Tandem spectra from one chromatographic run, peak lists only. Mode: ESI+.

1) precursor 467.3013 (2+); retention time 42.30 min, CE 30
mz = np.array([73.0294, 80.0554, 87.0446, 89.0606, 90.0637, 91.5922, 102.0685, 124.0810, 133.0863, 155.0994, 157.3101, 164.1059, 177.1127, 199.1252])
int = np.array([11, 11, 13, 100, 8, 13, 12, 13, 84, 8, 9, 9, 27, 9])

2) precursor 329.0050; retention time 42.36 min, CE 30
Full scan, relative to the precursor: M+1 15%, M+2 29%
mz = np.array([98.9848, 174.9926, 184.9696])
int = np.array([100, 10, 8])

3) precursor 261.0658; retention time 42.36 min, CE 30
mz = np.array([135.9457, 136.9533, 141.9589, 153.9563, 158.9747, 159.9482, 159.9695, 160.9895, 177.9568, 179.0004, 185.9851, 202.0161, 217.9882, 220.0030])
int = np.array([32, 13, 41, 27, 15, 9, 56, 10, 100, 21, 10, 12, 19, 15])

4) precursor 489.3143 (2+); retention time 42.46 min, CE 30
mz = np.array([69.5594, 80.0553, 87.0450, 89.0605, 91.5945, 100.9484, 133.0862, 136.3471, 177.1127, 250.9996, 279.3906, 290.8828, 337.4035])
int = np.array([8, 10, 10, 100, 32, 8, 66, 9, 22, 8, 10, 10, 9])

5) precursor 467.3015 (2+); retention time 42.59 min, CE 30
mz = np.array([73.0290, 80.0553, 89.0606, 91.5941, 93.4792, 99.6263, 102.0681, 124.0817, 133.0863, 177.1124, 253.6932, 408.3662, 581.2792, 688.1169])
int = np.array([13, 16, 100, 15, 8, 8, 14, 11, 72, 24, 9, 8, 8, 9])

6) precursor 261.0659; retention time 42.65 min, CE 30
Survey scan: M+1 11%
mz = np.array([135.9457, 136.9539, 141.9589, 153.9562, 158.9747, 159.9481, 159.9695, 160.9897, 177.9567, 179.0005, 185.9852, 202.0167, 217.9878, 220.0042])
int = np.array([33, 13, 47, 33, 16, 10, 60, 10, 100, 23, 12, 12, 21, 13])

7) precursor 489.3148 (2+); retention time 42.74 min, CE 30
mz = np.array([87.0448, 87.3176, 89.0607, 91.5905, 91.5966, 101.4795, 123.0805, 131.0706, 133.0862, 177.1126, 401.7081, 443.4565, 563.6298])
int = np.array([17, 8, 100, 31, 22, 9, 11, 14, 89, 40, 11, 13, 13])

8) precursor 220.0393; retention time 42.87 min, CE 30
mz = np.array([57.0706, 59.0499, 87.0447, 89.0605, 95.0859, 101.0606, 123.0811, 135.9454, 143.0696, 153.9567, 159.1024, 161.0974, 177.9566, 205.1590])
int = np.array([46, 60, 100, 77, 66, 84, 65, 55, 44, 62, 47, 44, 92, 99])

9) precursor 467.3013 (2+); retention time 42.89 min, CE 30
mz = np.array([68.6053, 73.0291, 80.0552, 87.0448, 89.0605, 91.5908, 102.0682, 124.0814, 133.0863, 155.0987, 177.1129, 217.3125, 243.0381, 434.6220])
int = np.array([6, 12, 8, 7, 100, 18, 10, 11, 70, 10, 30, 7, 6, 7])

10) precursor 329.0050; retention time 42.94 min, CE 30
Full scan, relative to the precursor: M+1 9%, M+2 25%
mz = np.array([98.9847, 174.9929, 176.9899, 184.9698])
int = np.array([100, 9, 4, 10])

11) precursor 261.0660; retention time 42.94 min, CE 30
mz = np.array([113.9643, 135.9458, 136.9538, 141.9589, 153.9564, 158.9750, 159.9475, 159.9695, 177.9567, 179.0002, 185.9856, 202.0160, 217.9880, 220.0033])
int = np.array([9, 29, 13, 39, 30, 12, 10, 51, 100, 20, 11, 13, 19, 17])

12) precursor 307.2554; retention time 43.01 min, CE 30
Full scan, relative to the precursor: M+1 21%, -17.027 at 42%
mz = np.array([69.0708, 70.0741, 111.1174, 112.1208, 113.1240, 201.1757])
int = np.array([38, 18, 100, 78, 33, 8])

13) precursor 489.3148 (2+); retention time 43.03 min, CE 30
mz = np.array([73.0657, 87.0448, 89.0605, 91.5946, 97.0657, 124.0811, 126.4331, 131.6800, 133.0863, 155.0989, 177.1122, 187.1143, 397.5499, 756.2219])
int = np.array([10, 12, 100, 38, 10, 14, 10, 10, 72, 16, 24, 10, 10, 11])

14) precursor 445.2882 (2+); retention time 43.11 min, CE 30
mz = np.array([73.0292, 80.0552, 89.0605, 91.0578, 91.5938, 102.0681, 124.0818, 133.0861, 155.0986, 177.1126, 203.1281, 359.0285, 668.9774, 873.4495])
int = np.array([13, 11, 100, 12, 22, 16, 12, 63, 13, 30, 41, 16, 13, 12])

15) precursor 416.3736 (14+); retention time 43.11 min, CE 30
mz = np.array([400.2431, 816.0872, 1478.2881, 3713.6353])
int = np.array([55, 71, 73, 100])

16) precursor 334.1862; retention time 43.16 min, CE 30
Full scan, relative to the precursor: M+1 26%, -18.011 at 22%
mz = np.array([57.0707, 59.9550, 97.0650, 97.1151, 101.0605, 111.1166, 111.9351, 113.0603, 125.0963, 149.0233, 169.0856])
int = np.array([52, 39, 81, 45, 83, 55, 45, 78, 58, 100, 50])

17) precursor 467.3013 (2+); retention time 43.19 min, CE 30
mz = np.array([73.0287, 80.0549, 85.0894, 87.0447, 89.0605, 91.5948, 102.0682, 133.0864, 155.0987, 177.1127, 262.2254, 571.7723, 678.0734, 678.3921])
int = np.array([9, 12, 9, 17, 100, 30, 16, 85, 12, 33, 9, 9, 9, 10])

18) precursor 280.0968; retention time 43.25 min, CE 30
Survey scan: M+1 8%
mz = np.array([57.0708, 135.9456, 149.0237, 150.0270, 153.9563, 160.9899, 179.0004])
int = np.array([7, 13, 100, 19, 13, 5, 9])

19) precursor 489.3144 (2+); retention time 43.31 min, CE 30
mz = np.array([87.0450, 89.0605, 91.5900, 91.5960, 102.0679, 133.0862, 168.3342, 177.1128, 216.3633, 274.6389, 433.6025, 484.3750, 496.9435, 635.2744])
int = np.array([16, 100, 25, 20, 14, 85, 13, 22, 12, 13, 12, 12, 13, 14])

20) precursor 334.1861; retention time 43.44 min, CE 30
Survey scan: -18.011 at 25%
mz = np.array([58.9717, 70.9887, 71.0860, 83.0451, 95.0857, 97.0655, 101.0599, 113.0601, 133.0870, 149.0237, 198.0347, 307.1401])
int = np.array([44, 43, 41, 46, 55, 93, 100, 97, 54, 73, 53, 51])

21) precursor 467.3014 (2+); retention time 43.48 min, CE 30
mz = np.array([73.7484, 80.0552, 87.0448, 89.0606, 91.5950, 100.8642, 102.0686, 133.0865, 177.1127, 197.1232, 265.5022, 358.0936, 751.9028, 801.6327])
int = np.array([7, 12, 9, 100, 8, 7, 7, 70, 27, 8, 7, 8, 8, 8])

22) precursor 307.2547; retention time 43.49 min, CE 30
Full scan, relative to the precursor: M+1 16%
mz = np.array([69.0708, 70.0742, 111.1174, 112.1208, 113.1241, 201.1757])
int = np.array([31, 15, 100, 69, 28, 6])

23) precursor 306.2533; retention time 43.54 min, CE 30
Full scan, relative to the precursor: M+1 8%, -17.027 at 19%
mz = np.array([69.0707, 70.0741, 111.1175, 112.1208, 113.1240, 200.1731])
int = np.array([36, 16, 100, 82, 9, 8])

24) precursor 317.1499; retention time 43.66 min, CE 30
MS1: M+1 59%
mz = np.array([69.0708, 95.0861, 97.0657, 97.1015, 99.0443, 106.0658, 107.0862, 109.1015, 111.1175, 113.0601, 125.0966, 132.0448, 150.0555, 225.1028])
int = np.array([21, 15, 29, 22, 21, 100, 16, 16, 34, 28, 96, 53, 54, 70])

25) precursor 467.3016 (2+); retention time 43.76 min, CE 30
mz = np.array([73.0293, 80.0551, 89.0605, 91.5901, 91.5964, 102.0684, 133.0865, 155.0997, 177.1125, 329.0379, 348.0666, 452.9701, 508.9650, 815.1686])
int = np.array([10, 15, 100, 19, 16, 11, 63, 11, 27, 8, 8, 8, 9, 8])

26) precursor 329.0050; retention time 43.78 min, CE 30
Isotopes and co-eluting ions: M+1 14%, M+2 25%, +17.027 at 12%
mz = np.array([98.9848, 159.0424, 174.9927, 184.9698])
int = np.array([100, 5, 11, 10])

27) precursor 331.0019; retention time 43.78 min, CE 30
mz = np.array([98.9848, 139.0757, 174.9920, 176.9894, 205.9199, 223.0638, 267.7903, 294.0782, 299.0612])
int = np.array([100, 5, 7, 11, 5, 7, 4, 5, 5])

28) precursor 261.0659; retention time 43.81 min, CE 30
mz = np.array([113.9642, 135.9457, 136.9537, 141.9589, 153.9562, 158.9747, 159.9477, 159.9695, 177.9568, 179.0008, 185.9850, 202.0167, 217.9881, 220.0036])
int = np.array([12, 28, 10, 51, 28, 12, 12, 58, 100, 18, 12, 11, 21, 17])

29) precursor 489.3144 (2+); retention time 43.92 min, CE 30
mz = np.array([81.5048, 87.0451, 89.0177, 89.0607, 91.5933, 102.0679, 109.7172, 133.0864, 155.0998, 175.5299, 177.1130, 333.3304, 359.0249, 741.6647])
int = np.array([14, 15, 14, 100, 60, 18, 14, 81, 18, 14, 16, 15, 15, 18])

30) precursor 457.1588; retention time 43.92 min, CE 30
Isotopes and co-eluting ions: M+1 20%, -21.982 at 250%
mz = np.array([53.8963, 55.9007, 131.8909, 457.1599])
int = np.array([9, 9, 10, 100])

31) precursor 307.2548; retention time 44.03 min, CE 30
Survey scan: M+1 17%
mz = np.array([69.0708, 70.0741, 111.1174, 112.1207, 113.1241, 201.1757])
int = np.array([37, 19, 100, 75, 27, 6])

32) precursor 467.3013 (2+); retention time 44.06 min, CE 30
mz = np.array([80.0549, 87.0447, 89.0605, 91.5923, 102.0680, 133.0864, 155.0992, 165.3457, 177.1124, 321.6725, 346.6520, 688.9734, 843.4593, 893.5919])
int = np.array([19, 17, 100, 15, 9, 94, 9, 9, 29, 8, 8, 9, 10, 12])

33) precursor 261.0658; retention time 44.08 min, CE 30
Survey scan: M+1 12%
mz = np.array([113.9641, 118.9432, 135.9457, 136.9537, 141.9588, 153.9563, 158.9747, 159.9695, 177.9566, 178.9999, 185.9846, 202.0160, 217.9880, 220.0043])
int = np.array([11, 9, 27, 9, 40, 25, 12, 49, 100, 16, 11, 14, 20, 15])

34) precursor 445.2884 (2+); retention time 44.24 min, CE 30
mz = np.array([80.0551, 89.0605, 91.5908, 91.5956, 102.0681, 133.0863, 136.4444, 177.1126, 203.1283, 248.8569, 262.7496, 344.9200, 359.0302, 860.8483])
int = np.array([12, 100, 11, 11, 12, 73, 11, 27, 43, 8, 11, 8, 22, 10])

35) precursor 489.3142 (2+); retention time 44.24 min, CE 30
mz = np.array([69.1896, 80.6496, 87.0451, 89.0606, 91.5930, 100.1771, 118.1556, 133.0863, 177.1124, 305.6504, 335.3905, 530.2579, 777.9742, 948.9471])
int = np.array([13, 13, 19, 100, 32, 13, 13, 98, 33, 17, 16, 14, 15, 17])

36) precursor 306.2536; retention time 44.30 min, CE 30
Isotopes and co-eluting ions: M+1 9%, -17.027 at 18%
mz = np.array([69.0707, 70.0741, 111.1174, 112.1207, 113.1239, 199.1695, 200.1730])
int = np.array([36, 16, 100, 85, 8, 4, 8])

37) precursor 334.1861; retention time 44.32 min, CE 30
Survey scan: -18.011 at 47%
mz = np.array([51.0454, 56.9181, 69.0706, 89.0603, 97.0654, 101.0605, 111.0449, 113.0600, 139.0772, 139.1677, 149.0237, 232.9240, 256.0219])
int = np.array([27, 37, 38, 41, 40, 40, 34, 36, 36, 29, 100, 71, 40])

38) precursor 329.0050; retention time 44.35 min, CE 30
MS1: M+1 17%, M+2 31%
mz = np.array([98.9847, 159.0423, 174.9927, 176.9899, 184.9699])
int = np.array([100, 4, 8, 6, 8])

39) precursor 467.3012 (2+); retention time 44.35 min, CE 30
mz = np.array([73.0292, 80.0552, 87.0446, 89.0606, 91.5938, 133.0866, 174.8513, 177.1126, 216.4873, 221.1392, 472.4270, 635.6813, 681.8689, 904.2877])
int = np.array([11, 8, 10, 100, 16, 68, 8, 23, 8, 9, 8, 8, 8, 9])

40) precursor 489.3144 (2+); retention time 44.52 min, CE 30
mz = np.array([87.0450, 89.0605, 91.5926, 96.1456, 102.0678, 111.9424, 115.5812, 124.0818, 133.0863, 150.9652, 177.1120, 199.1259, 292.2555, 830.3392])
int = np.array([14, 100, 20, 11, 11, 10, 11, 14, 84, 12, 24, 12, 14, 15])

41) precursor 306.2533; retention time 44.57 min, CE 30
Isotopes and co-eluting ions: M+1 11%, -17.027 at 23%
mz = np.array([69.0707, 70.0741, 111.1174, 112.1208, 113.1241, 200.1730])
int = np.array([37, 16, 100, 84, 8, 8])

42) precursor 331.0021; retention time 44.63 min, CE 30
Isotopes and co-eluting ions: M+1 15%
mz = np.array([98.9848, 107.8839, 159.0424, 176.9897, 205.9182, 223.0651, 239.0985, 309.1668])
int = np.array([100, 4, 7, 11, 5, 8, 4, 4])

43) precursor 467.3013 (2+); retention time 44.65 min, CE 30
mz = np.array([80.0553, 89.0605, 91.5923, 100.8935, 103.5089, 112.8734, 133.0862, 140.2632, 155.0984, 166.7353, 177.1129, 224.3344, 253.8974, 511.3942])
int = np.array([11, 100, 16, 8, 8, 7, 56, 7, 8, 7, 18, 7, 7, 8])

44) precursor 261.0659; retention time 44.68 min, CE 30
mz = np.array([113.9643, 135.9458, 136.9539, 141.9590, 153.9564, 158.9747, 159.9472, 159.9697, 177.9568, 179.0008, 185.9855, 202.0159, 217.9878, 220.0039])
int = np.array([9, 23, 10, 39, 23, 14, 10, 45, 100, 17, 9, 8, 20, 15])

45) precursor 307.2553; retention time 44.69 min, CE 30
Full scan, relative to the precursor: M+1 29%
mz = np.array([69.0708, 70.0741, 111.1175, 112.1209, 113.1241, 200.1739, 201.1759])
int = np.array([34, 18, 100, 80, 28, 5, 8])

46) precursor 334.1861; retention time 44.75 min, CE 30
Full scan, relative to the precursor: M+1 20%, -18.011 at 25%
mz = np.array([84.9185, 89.0604, 97.0653, 99.0448, 109.0655, 115.0761, 123.0803, 125.0963, 149.0238])
int = np.array([25, 56, 49, 26, 34, 30, 30, 33, 100])

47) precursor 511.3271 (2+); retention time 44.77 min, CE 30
mz = np.array([73.7155, 89.0603, 90.0480, 91.5919, 113.9790, 133.0863, 137.0975, 187.4265, 246.1323, 307.1803, 333.3048, 397.3506, 539.5031, 886.3336])
int = np.array([21, 69, 21, 100, 21, 47, 23, 22, 23, 24, 27, 25, 24, 25])

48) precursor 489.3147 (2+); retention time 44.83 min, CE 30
mz = np.array([80.0551, 87.0447, 89.0604, 91.5942, 102.0683, 133.0861, 135.7644, 142.0773, 143.0481, 170.9939, 177.1127, 222.3432, 449.8592, 747.1493])
int = np.array([17, 15, 100, 47, 19, 73, 12, 11, 14, 13, 27, 10, 14, 13])

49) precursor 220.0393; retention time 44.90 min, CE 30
mz = np.array([59.0501, 68.0753, 71.0499, 87.0448, 89.0602, 95.0857, 101.0598, 118.9430, 135.9458, 136.9534, 153.9565, 177.9578, 202.1679, 205.1589])
int = np.array([29, 28, 47, 49, 32, 36, 42, 35, 38, 37, 44, 64, 33, 100])

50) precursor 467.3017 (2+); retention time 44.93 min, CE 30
mz = np.array([73.0291, 80.0556, 87.0449, 89.0606, 90.0639, 91.5909, 102.0679, 124.0814, 133.0861, 148.6795, 177.1137, 221.1376, 369.7874, 710.3948])
int = np.array([10, 19, 10, 100, 12, 14, 16, 12, 75, 9, 21, 12, 10, 9])

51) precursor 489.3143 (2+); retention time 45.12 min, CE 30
mz = np.array([79.8674, 80.0553, 85.5531, 87.0449, 89.0607, 91.5938, 119.9998, 133.0865, 143.1855, 155.0995, 177.1132, 210.7222, 423.4843, 465.4565])
int = np.array([12, 11, 13, 16, 100, 28, 12, 65, 14, 15, 15, 12, 13, 12])

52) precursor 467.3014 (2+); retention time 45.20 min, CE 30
mz = np.array([87.0447, 89.0605, 91.5912, 91.5961, 116.6718, 118.5722, 120.0290, 133.0863, 147.4745, 177.1127, 182.3295, 184.3604, 323.7626, 379.2876])
int = np.array([13, 100, 20, 14, 9, 9, 10, 82, 9, 37, 10, 12, 9, 9])

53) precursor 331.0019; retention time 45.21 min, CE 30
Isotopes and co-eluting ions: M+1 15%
mz = np.array([98.9848, 159.0426, 169.0863, 176.9893, 223.0640, 231.1919, 234.2336, 269.2843])
int = np.array([100, 5, 8, 6, 9, 4, 5, 4])

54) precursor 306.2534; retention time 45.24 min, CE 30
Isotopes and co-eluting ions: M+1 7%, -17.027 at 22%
mz = np.array([69.0707, 70.0741, 111.1175, 112.1207, 113.1240, 200.1731])
int = np.array([36, 15, 100, 86, 9, 9])

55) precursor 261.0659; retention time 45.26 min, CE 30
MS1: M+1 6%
mz = np.array([113.9641, 135.9457, 136.9535, 141.9589, 153.9563, 158.9747, 159.9471, 159.9694, 177.9567, 179.0006, 185.9854, 202.0161, 217.9879, 220.0033])
int = np.array([11, 25, 8, 37, 25, 17, 10, 44, 100, 16, 9, 10, 20, 15])

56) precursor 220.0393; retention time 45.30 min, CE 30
mz = np.array([59.0501, 87.0448, 89.0604, 95.0862, 118.9431, 135.9457, 136.9533, 161.0962, 161.1327, 163.0764, 177.9569, 179.0006, 201.1647, 205.1598])
int = np.array([49, 75, 58, 42, 47, 60, 61, 46, 43, 46, 58, 62, 42, 100])

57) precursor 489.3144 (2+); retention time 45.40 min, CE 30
mz = np.array([89.0605, 91.5906, 91.5965, 102.6086, 113.6641, 121.8993, 133.0863, 177.1124, 184.4883, 277.7210, 553.9149, 664.5011, 803.7477, 815.0831])
int = np.array([96, 37, 30, 14, 14, 14, 100, 44, 15, 17, 16, 16, 20, 20])

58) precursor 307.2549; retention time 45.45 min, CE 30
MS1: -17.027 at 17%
mz = np.array([69.0708, 70.0741, 111.1174, 112.1207, 113.1239, 200.1734, 201.1762])
int = np.array([41, 17, 100, 80, 29, 4, 5])

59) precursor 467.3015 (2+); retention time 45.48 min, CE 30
mz = np.array([73.6916, 87.0448, 89.0606, 91.5915, 102.0680, 111.4168, 133.0861, 164.1037, 177.1126, 239.1492, 428.0352, 470.5638, 555.6996, 921.9290])
int = np.array([11, 21, 100, 24, 20, 10, 92, 12, 31, 12, 11, 10, 13, 11])

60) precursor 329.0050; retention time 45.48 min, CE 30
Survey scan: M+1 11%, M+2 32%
mz = np.array([98.9847, 159.0417, 174.9926, 176.9896, 184.9689])
int = np.array([100, 6, 11, 4, 6])

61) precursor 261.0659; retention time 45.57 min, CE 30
mz = np.array([118.9431, 135.9459, 136.9541, 141.9589, 153.9563, 158.9745, 159.9475, 159.9695, 160.9902, 177.9567, 179.0005, 185.9850, 217.9880, 220.0037])
int = np.array([7, 22, 9, 35, 20, 14, 10, 41, 8, 100, 15, 10, 18, 14])

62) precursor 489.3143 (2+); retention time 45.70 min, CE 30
mz = np.array([74.9214, 89.0605, 91.5899, 91.5950, 102.0523, 102.0683, 121.8412, 133.0863, 177.1126, 180.7323, 253.3201, 369.6074, 515.2457, 518.5428])
int = np.array([13, 97, 15, 21, 13, 25, 14, 100, 31, 14, 14, 13, 15, 14])

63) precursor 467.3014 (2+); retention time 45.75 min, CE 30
mz = np.array([69.6982, 73.0292, 81.3362, 89.0605, 91.5903, 108.2042, 133.0861, 164.1052, 177.1125, 180.5137, 193.1296, 197.3386, 203.9218, 259.7400])
int = np.array([8, 9, 9, 100, 15, 10, 62, 10, 26, 9, 13, 8, 10, 10])

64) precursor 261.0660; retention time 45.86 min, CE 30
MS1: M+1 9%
mz = np.array([113.9640, 135.9458, 136.9540, 141.9590, 153.9564, 157.1227, 158.9746, 159.9467, 159.9695, 177.9568, 179.0004, 202.0163, 217.9879, 220.0036])
int = np.array([9, 23, 8, 35, 23, 8, 13, 9, 43, 100, 15, 10, 18, 15])

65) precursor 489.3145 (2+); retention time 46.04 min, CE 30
mz = np.array([71.2713, 76.1161, 87.0445, 89.0606, 91.5898, 91.5949, 98.7758, 103.3687, 133.0862, 177.1127, 198.7337, 204.9986, 320.5915])
int = np.array([12, 11, 13, 100, 17, 29, 12, 12, 75, 18, 13, 12, 14])

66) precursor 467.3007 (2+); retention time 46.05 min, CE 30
mz = np.array([69.3821, 73.0660, 87.0447, 89.0606, 91.5935, 100.3368, 102.0682, 102.5713, 133.0862, 135.7605, 153.9865, 177.1130, 182.2979, 471.1635])
int = np.array([6, 7, 18, 100, 30, 7, 13, 7, 72, 8, 7, 26, 9, 8])

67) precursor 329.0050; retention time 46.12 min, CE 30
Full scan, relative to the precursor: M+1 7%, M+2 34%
mz = np.array([98.9848, 174.9926, 176.9903, 184.9699])
int = np.array([100, 8, 5, 6])

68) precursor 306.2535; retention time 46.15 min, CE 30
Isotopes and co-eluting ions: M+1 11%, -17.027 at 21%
mz = np.array([69.0707, 70.0740, 111.1174, 112.1207, 113.1240, 200.1730])
int = np.array([36, 15, 100, 84, 8, 8])

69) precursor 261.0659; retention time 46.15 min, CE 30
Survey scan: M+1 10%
mz = np.array([135.9457, 136.9535, 141.9588, 153.9562, 158.9747, 159.9473, 159.9696, 160.9900, 177.9567, 179.0004, 185.9853, 202.0169, 217.9880, 220.0033])
int = np.array([19, 11, 28, 18, 12, 10, 34, 8, 100, 14, 8, 8, 19, 13])

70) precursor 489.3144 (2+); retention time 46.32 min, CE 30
mz = np.array([89.0605, 91.5934, 122.7479, 133.0864, 149.8529, 157.4652, 168.3711, 177.1120, 216.1202, 265.5533, 463.8604, 504.4597, 564.3525, 786.3577])
int = np.array([100, 34, 16, 89, 19, 18, 17, 30, 18, 18, 17, 24, 19, 20])

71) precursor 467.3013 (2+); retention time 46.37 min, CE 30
mz = np.array([80.0555, 87.0447, 89.0605, 91.5905, 91.5969, 102.0681, 124.0814, 133.0863, 146.0941, 155.0998, 177.1128, 221.1390, 348.9670, 916.0588])
int = np.array([8, 8, 100, 31, 15, 9, 7, 72, 8, 14, 36, 8, 7, 7])

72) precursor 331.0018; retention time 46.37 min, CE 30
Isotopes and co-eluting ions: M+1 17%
mz = np.array([98.9847, 154.1813, 159.0428, 174.9926, 176.9898, 223.0643, 255.1223])
int = np.array([100, 4, 6, 6, 9, 9, 4])

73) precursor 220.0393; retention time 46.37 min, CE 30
mz = np.array([57.0707, 59.0500, 89.0604, 95.0496, 97.0655, 101.0599, 123.0811, 129.0913, 135.9457, 145.1015, 153.9563, 177.9562, 205.1601, 207.8114])
int = np.array([59, 100, 68, 69, 56, 96, 59, 44, 77, 54, 58, 94, 95, 45])

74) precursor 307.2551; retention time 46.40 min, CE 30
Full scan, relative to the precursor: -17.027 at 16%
mz = np.array([69.0708, 70.0741, 71.0772, 111.1175, 112.1207, 113.1240])
int = np.array([34, 14, 5, 100, 72, 29])

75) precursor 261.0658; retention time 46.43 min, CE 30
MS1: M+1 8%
mz = np.array([113.9643, 135.9457, 136.9534, 141.9588, 153.9561, 158.9743, 159.9471, 159.9695, 177.9566, 179.0000, 189.9939, 202.0167, 217.9879, 220.0031])
int = np.array([7, 21, 9, 36, 21, 17, 10, 37, 100, 11, 8, 8, 20, 15])

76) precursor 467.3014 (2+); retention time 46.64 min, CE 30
mz = np.array([73.0659, 80.0551, 87.0447, 89.0606, 91.5932, 102.0681, 126.5491, 133.0863, 177.1125, 178.3163, 263.2512, 442.1737, 448.5683, 549.1241])
int = np.array([10, 13, 17, 100, 28, 12, 10, 91, 38, 10, 10, 11, 13, 10])

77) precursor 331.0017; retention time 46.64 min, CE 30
mz = np.array([95.0852, 98.9848, 141.0920, 149.0240, 159.0421, 176.9902, 223.0643, 234.1896])
int = np.array([4, 100, 4, 4, 7, 10, 7, 5])

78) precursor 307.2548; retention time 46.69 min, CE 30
mz = np.array([69.0708, 70.0740, 71.0498, 71.0773, 111.1174, 112.1207, 113.1241, 200.1735, 201.1760, 285.0272])
int = np.array([33, 18, 4, 4, 100, 74, 31, 4, 6, 4])

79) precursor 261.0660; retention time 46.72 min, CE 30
mz = np.array([113.9642, 118.9432, 135.9457, 136.9535, 141.9590, 153.9562, 158.9749, 159.9470, 159.9695, 177.9567, 179.0006, 202.0165, 217.9879, 220.0031])
int = np.array([8, 8, 22, 10, 34, 21, 14, 10, 37, 100, 14, 8, 19, 16])

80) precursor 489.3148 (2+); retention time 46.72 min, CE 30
mz = np.array([80.0554, 82.8884, 85.4882, 89.0607, 91.5949, 123.3791, 125.0598, 133.0863, 145.7776, 160.6531, 177.1123, 353.1951, 705.3016, 801.3771])
int = np.array([18, 15, 14, 100, 54, 16, 15, 63, 15, 15, 37, 16, 20, 25])

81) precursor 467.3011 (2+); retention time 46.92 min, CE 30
mz = np.array([73.0292, 80.0553, 87.0447, 89.0605, 91.5906, 102.0680, 124.0814, 133.0864, 155.0993, 177.1120, 221.1386, 491.5204, 502.6649, 589.8319])
int = np.array([9, 17, 12, 100, 6, 16, 12, 86, 7, 28, 7, 6, 7, 8])

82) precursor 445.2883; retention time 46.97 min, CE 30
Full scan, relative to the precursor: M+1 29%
mz = np.array([71.0863, 80.0555, 89.0606, 95.9682, 112.8491, 127.8426, 133.0862, 177.1124, 203.1279, 334.4156, 359.0283])
int = np.array([23, 14, 100, 13, 16, 12, 51, 17, 36, 15, 19])

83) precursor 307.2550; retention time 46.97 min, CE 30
mz = np.array([69.0708, 70.0741, 111.1174, 112.1207, 113.1241, 200.1729, 201.1757])
int = np.array([36, 17, 100, 81, 32, 4, 8])

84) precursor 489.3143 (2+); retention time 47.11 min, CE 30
mz = np.array([89.0606, 91.5911, 105.8776, 133.0864, 194.9634, 196.8820, 213.9246, 229.0419, 249.6646, 277.3206, 315.5588, 325.4938, 451.4950, 813.7601])
int = np.array([100, 55, 17, 76, 17, 18, 20, 15, 17, 16, 16, 22, 19, 20])

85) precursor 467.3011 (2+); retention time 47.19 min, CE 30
mz = np.array([80.0555, 85.0054, 89.0606, 91.5940, 102.0683, 108.4084, 133.0866, 177.1129, 235.3595, 418.0926, 425.9809, 530.6854, 875.0764])
int = np.array([11, 9, 100, 43, 14, 9, 90, 27, 11, 11, 12, 12, 12])

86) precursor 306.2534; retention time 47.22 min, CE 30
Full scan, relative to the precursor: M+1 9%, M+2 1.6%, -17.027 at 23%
mz = np.array([69.0707, 70.0741, 111.1174, 112.1207, 113.1241, 200.1731])
int = np.array([37, 15, 100, 85, 8, 9])

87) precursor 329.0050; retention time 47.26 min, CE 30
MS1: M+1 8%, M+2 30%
mz = np.array([98.9848, 159.0420, 174.9919, 176.9895, 184.9695])
int = np.array([100, 5, 10, 6, 4])

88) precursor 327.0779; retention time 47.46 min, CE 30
mz = np.array([98.9848, 159.0425, 174.9923, 327.0781])
int = np.array([100, 5, 14, 8])

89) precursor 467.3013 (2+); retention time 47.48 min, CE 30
mz = np.array([87.0449, 89.0605, 91.5906, 91.5964, 102.0679, 133.0863, 177.1124, 203.6525, 281.0539, 287.4678, 442.7119, 485.3860, 672.6417, 813.6380])
int = np.array([11, 100, 26, 20, 22, 85, 27, 11, 12, 13, 14, 13, 16, 14])

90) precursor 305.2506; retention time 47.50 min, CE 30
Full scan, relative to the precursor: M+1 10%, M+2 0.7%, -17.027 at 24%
mz = np.array([69.0707, 111.1174, 112.1207, 199.1696])
int = np.array([28, 100, 22, 6])

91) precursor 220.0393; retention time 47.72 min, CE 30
mz = np.array([87.0447, 89.0606, 95.0504, 101.0606, 107.0866, 118.9434, 136.0875, 136.9537, 153.9562, 155.9339, 161.1329, 177.9574, 179.0699, 205.1597])
int = np.array([44, 49, 39, 55, 45, 49, 40, 99, 63, 40, 57, 46, 40, 100])

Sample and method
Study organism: Reticulitermes speratus
MS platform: Q Exactive
Run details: isolate: KF_MT552; tissue: King food; organism: Reticulitermes speratus
